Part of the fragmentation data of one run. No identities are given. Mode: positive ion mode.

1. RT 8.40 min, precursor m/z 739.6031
126.0004 3
184.0732 71
185.0770 19
186.0748 6
381.2982 100
382.3015 33
383.3069 5
600.5396 4
657.2097 4
736.5751 5

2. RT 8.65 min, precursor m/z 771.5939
131.0779 9
184.0747 100
587.5167 8
627.5392 15
756.5313 7
760.5874 13
763.5936 8
766.8122 8
768.5676 16
768.5956 10

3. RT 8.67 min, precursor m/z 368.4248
109.1004 12
142.0919 10
145.1074 14
189.7754 11
196.1286 10
231.0952 12
265.1768 10
322.3412 17
351.3488 11
368.4239 100

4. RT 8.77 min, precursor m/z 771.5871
87.0577 9
184.0726 100
184.1067 10
185.0747 10
204.0936 14
627.5585 15
630.5547 13
756.5741 10
760.6002 9
769.5846 11

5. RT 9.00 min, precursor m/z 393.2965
149.0220 100
150.0218 26
150.0494 14
167.0342 20
184.0737 37
209.1130 12
241.1917 13
264.2595 12
297.3346 12
376.3291 11

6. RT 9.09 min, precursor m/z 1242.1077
184.0749 38
366.1331 12
675.2468 13
734.5630 17
758.5685 61
759.5720 77
760.5907 100
761.5937 31
780.5532 16
810.6143 18

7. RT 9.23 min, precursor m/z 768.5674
120.9713 15
146.9794 15
164.0089 28
184.0732 100
186.0809 10
341.3013 9
436.3614 9
597.4811 13
627.5338 10
766.5390 10

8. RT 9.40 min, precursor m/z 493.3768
83.8862 11
240.2815 10
405.3268 73
406.3346 31
433.3206 100
434.3236 29
434.4041 11
451.3313 51
452.3373 16
478.5291 11

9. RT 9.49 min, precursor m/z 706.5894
53.9566 12
184.0730 100
185.0722 24
286.3068 12
309.2081 13
353.3064 12
563.5397 19
563.6345 12
565.5507 14
566.5574 12

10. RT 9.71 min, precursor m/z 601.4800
124.0911 12
226.1713 11
264.2724 12
312.2905 13
321.2377 80
322.2424 25
407.1491 11
415.5061 10
553.5714 10
601.4786 100

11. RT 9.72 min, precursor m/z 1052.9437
180.1275 12
193.0059 11
519.5311 14
522.5939 100
522.6814 21
523.5973 51
523.6820 13
524.5896 15
782.5621 14
782.9175 12

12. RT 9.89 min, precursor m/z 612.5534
255.2307 100
255.2778 14
256.2346 26
257.2379 13
283.2616 58
284.2655 23
315.7155 12
425.4024 13
480.5092 31
612.5502 17

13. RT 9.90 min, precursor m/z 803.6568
123.0459 6
184.0728 100
185.0763 8
264.2656 12
321.2466 9
438.3977 5
480.5324 6
522.5966 17
523.6318 11
803.6539 6

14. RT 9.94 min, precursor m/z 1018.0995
480.5129 9
482.5338 7
499.8820 7
515.5443 8
522.5928 10
534.4263 9
538.5958 100
539.5931 40
540.4359 7
540.6061 7

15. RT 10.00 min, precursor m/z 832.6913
166.0995 5
184.0736 100
185.0784 23
255.2846 5
441.2879 6
522.5983 11
523.6204 9
652.6172 8
690.6688 7
830.5841 8

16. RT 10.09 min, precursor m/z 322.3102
53.9042 13
100.8797 12
101.1174 11
114.0702 9
126.0901 9
166.1252 9
181.1486 10
197.1207 9
208.1780 8
322.3120 100

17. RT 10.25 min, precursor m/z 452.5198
135.0078 3
187.0345 3
228.2744 4
239.0003 3
245.2200 3
256.3005 3
313.2983 3
320.1434 3
349.7487 3
452.5222 100

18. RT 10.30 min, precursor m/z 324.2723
99.0136 9
109.0921 8
119.0833 8
160.0860 16
266.0901 7
282.3127 7
307.1638 10
308.1645 7
312.3204 8
324.2713 100

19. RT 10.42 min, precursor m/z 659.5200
110.0718 36
123.0923 23
124.0872 100
124.9828 18
125.1273 19
209.1938 18
293.1512 18
571.4998 21
656.4914 22
659.5164 76

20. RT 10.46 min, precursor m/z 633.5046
124.0959 14
264.2685 14
355.3727 11
356.2876 13
377.2644 11
482.5231 13
524.4791 16
545.4572 11
631.4871 59
633.5063 100

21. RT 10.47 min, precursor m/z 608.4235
124.0887 16
193.1665 16
248.0948 16
250.2598 16
268.2475 15
298.3102 16
318.3209 19
605.4722 18
606.5665 18
608.4254 100

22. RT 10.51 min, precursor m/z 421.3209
109.1040 10
148.9750 11
149.0163 10
170.1606 11
175.1570 15
207.0913 11
211.0883 13
373.2659 13
419.2287 10
421.3209 100

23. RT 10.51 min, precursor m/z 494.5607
137.0563 14
182.0905 15
242.2803 24
254.2832 40
270.3154 19
286.2958 15
394.3906 23
492.3002 14
492.5481 30
494.5620 100

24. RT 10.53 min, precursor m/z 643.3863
184.0709 15
282.2775 15
283.2582 19
284.2620 16
305.7545 18
311.2954 18
314.2977 16
510.5498 35
576.5016 17
643.3902 100

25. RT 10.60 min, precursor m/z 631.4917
319.2291 26
355.2860 24
375.2523 20
376.2485 16
523.4755 16
576.4932 36
628.5768 20
629.4769 17
629.5742 18
631.4875 100

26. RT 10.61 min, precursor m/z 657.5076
124.0883 100
173.1198 22
243.2005 21
245.2227 21
319.2216 50
320.2291 34
339.2834 32
375.2570 25
549.4879 22
657.5076 93

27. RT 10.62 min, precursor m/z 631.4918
139.0773 14
167.1078 10
319.2294 23
320.2339 14
352.8888 10
375.2507 14
377.2714 14
524.4849 15
628.6165 10
631.4915 100

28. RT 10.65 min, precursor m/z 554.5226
198.2189 16
226.2478 19
252.2679 47
264.2690 100
265.2720 30
270.2783 44
282.2773 24
283.2597 21
283.2803 24
311.2951 30

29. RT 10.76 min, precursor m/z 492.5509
155.1031 33
184.0873 41
209.1687 31
242.2789 33
265.1476 32
270.2753 41
333.1765 32
336.2312 34
461.4223 31
492.5498 100

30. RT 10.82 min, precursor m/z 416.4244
149.0800 9
264.2642 8
274.1524 8
289.1597 11
324.3173 8
360.2000 7
370.2513 8
371.2426 9
375.0786 8
416.4256 100

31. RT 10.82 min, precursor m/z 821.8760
184.0806 19
286.1804 16
288.1998 15
407.3382 12
466.5398 13
510.5566 12
536.5750 100
536.6381 12
537.5797 30
538.5819 19

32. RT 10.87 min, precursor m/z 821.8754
164.0061 19
184.0720 25
263.2457 19
287.1818 20
288.1932 17
466.5326 22
536.5762 100
537.5787 74
538.5770 29
539.5966 25

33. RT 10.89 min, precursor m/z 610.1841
149.0462 24
167.0560 18
221.0807 26
239.0976 49
285.0136 27
299.0631 36
355.0714 100
356.0722 27
357.0643 26
415.0381 21

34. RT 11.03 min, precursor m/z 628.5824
118.1027 9
209.1127 9
343.2196 9
377.3004 9
421.6520 9
560.5851 100
560.7041 10
561.5864 52
562.5923 14
575.5789 10

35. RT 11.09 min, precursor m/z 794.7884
130.1053 58
130.1366 54
132.1423 78
136.1300 25
137.1490 23
551.4994 46
607.5744 79
608.5797 41
663.6512 100
664.6611 41

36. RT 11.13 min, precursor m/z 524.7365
67.0641 7
144.1590 7
298.9986 9
464.6547 8
490.6878 7
506.7057 9
507.7340 9
522.7573 88
523.1536 7
524.7380 100

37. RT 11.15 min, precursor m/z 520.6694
124.1276 39
191.2362 51
284.1395 43
343.3237 45
372.6960 42
424.0555 40
427.6700 43
464.6805 68
506.7265 100
516.8732 42

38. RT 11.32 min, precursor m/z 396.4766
93.0802 16
109.1011 15
111.1353 17
196.2309 18
284.3348 23
298.3574 19
306.3329 18
330.3803 17
394.4036 22
396.4737 100

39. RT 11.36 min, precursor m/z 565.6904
120.1067 49
121.0081 44
264.3052 96
282.3161 70
285.3327 63
328.3638 40
386.1655 40
505.5279 40
523.6331 56
565.6974 100

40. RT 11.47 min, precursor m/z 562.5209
111.1008 11
180.1759 13
268.2675 12
269.2421 12
294.2120 12
294.2631 12
319.1945 12
522.5808 12
545.6098 12
562.5204 100

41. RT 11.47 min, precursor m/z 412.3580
158.1495 15
161.1343 12
177.1713 13
187.9944 10
210.2311 15
346.2964 11
351.2075 11
410.1565 11
410.4363 14
412.3588 100

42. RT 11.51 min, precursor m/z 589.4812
124.0849 50
134.0901 49
152.0805 46
166.1048 44
303.0914 47
327.1556 49
558.2364 52
587.4062 47
587.4612 47
589.4827 100

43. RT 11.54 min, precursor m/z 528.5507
119.0726 14
282.3103 25
283.3206 23
472.5087 15
507.5419 15
508.5520 18
511.6162 15
525.5765 100
526.5790 30
528.5536 54

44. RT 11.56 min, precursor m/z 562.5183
133.9867 46
214.1430 48
256.2644 38
270.3292 46
279.2719 45
298.3384 38
366.4072 38
514.3002 45
559.5181 35
562.5237 100

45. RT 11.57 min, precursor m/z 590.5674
137.1365 16
173.0810 17
262.2751 21
263.7258 18
265.2257 18
298.1634 17
504.5423 16
572.5250 16
587.5986 31
590.5710 100

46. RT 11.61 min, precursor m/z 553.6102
226.2478 27
252.2706 29
254.2858 25
264.2669 100
265.2747 33
282.3130 91
283.3139 26
492.5539 32
510.5589 38
553.6129 72

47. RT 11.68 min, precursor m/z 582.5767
265.0282 15
272.3034 17
294.0959 20
298.3083 98
299.3100 31
311.2909 60
312.2956 19
520.5745 23
521.5796 17
582.5780 100

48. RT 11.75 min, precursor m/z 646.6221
107.0581 20
125.0958 14
252.2651 14
264.2672 100
282.2815 31
282.3127 18
320.2726 14
494.5640 29
644.6161 18
646.6294 36

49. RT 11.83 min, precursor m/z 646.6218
115.8619 17
127.1495 15
252.2718 35
264.2688 100
282.2766 39
282.3119 30
494.5704 25
543.5553 16
644.6177 36
646.6292 44

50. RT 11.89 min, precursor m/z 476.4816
113.0573 16
134.9264 22
174.1487 14
265.1046 14
359.3510 14
360.9051 14
432.3175 14
439.3179 14
474.4001 14
476.4839 100

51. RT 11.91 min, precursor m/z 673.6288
95.1029 25
283.2679 46
284.2664 100
285.2658 30
311.2911 28
312.2946 41
337.0980 26
671.6009 35
671.6199 31
673.6243 46

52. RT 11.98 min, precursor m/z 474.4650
96.0669 40
107.9654 37
166.0916 38
171.0804 42
205.1144 36
249.1789 37
376.0606 43
440.2314 39
448.4775 42
474.4639 100

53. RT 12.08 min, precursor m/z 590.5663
133.1044 17
153.1266 16
233.1151 14
262.0945 13
510.6591 14
511.9041 15
569.0764 14
587.5974 16
588.5342 37
590.5646 100

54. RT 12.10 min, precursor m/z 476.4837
107.0609 9
107.0856 9
124.0853 14
188.0760 7
239.0432 8
243.0861 8
251.1666 8
399.2477 9
416.2210 7
476.4853 100

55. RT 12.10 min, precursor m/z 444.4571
124.0902 12
126.0478 9
157.0825 10
249.1420 10
284.2866 9
287.1628 9
385.1940 8
397.2643 10
428.4348 10
444.4586 100

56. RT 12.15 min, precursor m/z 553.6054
254.2853 74
256.2595 29
268.2986 34
282.3150 100
296.3277 32
492.5527 49
510.5624 58
511.5684 54
534.5529 33
553.6122 46

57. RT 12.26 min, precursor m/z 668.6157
109.0995 10
252.2723 16
264.2654 49
265.2679 17
283.2620 100
284.2703 21
311.2928 91
312.2954 14
630.6316 14
668.6071 29

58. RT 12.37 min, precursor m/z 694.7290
141.1417 16
158.1200 15
175.1878 16
309.3295 22
310.3193 15
416.3153 16
417.4274 19
510.6200 26
538.6767 19
694.7227 100

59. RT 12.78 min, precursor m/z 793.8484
174.9287 14
286.1753 15
288.1995 15
477.0332 16
508.5451 100
508.6514 13
509.5501 33
510.5562 34
512.5743 15
530.5487 14

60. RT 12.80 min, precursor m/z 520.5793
107.0875 25
125.0720 25
125.1276 29
131.1007 31
217.1021 24
286.3141 27
365.6988 24
482.5682 26
506.5666 27
520.5831 100

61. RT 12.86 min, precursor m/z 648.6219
139.0841 20
140.1461 14
252.2666 26
264.2661 100
265.2699 17
268.3009 18
282.2791 76
282.3152 38
283.2841 17
646.6093 18

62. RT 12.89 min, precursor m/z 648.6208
252.2694 11
264.2682 100
265.2715 17
282.2764 26
282.3152 21
283.2804 9
521.5901 11
631.6556 9
645.5251 12
646.5657 8

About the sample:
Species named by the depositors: Pseudomonas aeruginosa group
Acquired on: maXis
Setting: pH 7.5
Material: sputum culture in artificial CF medium
Health: cystic fibrosis
Dataset: WinCF pH Experiments
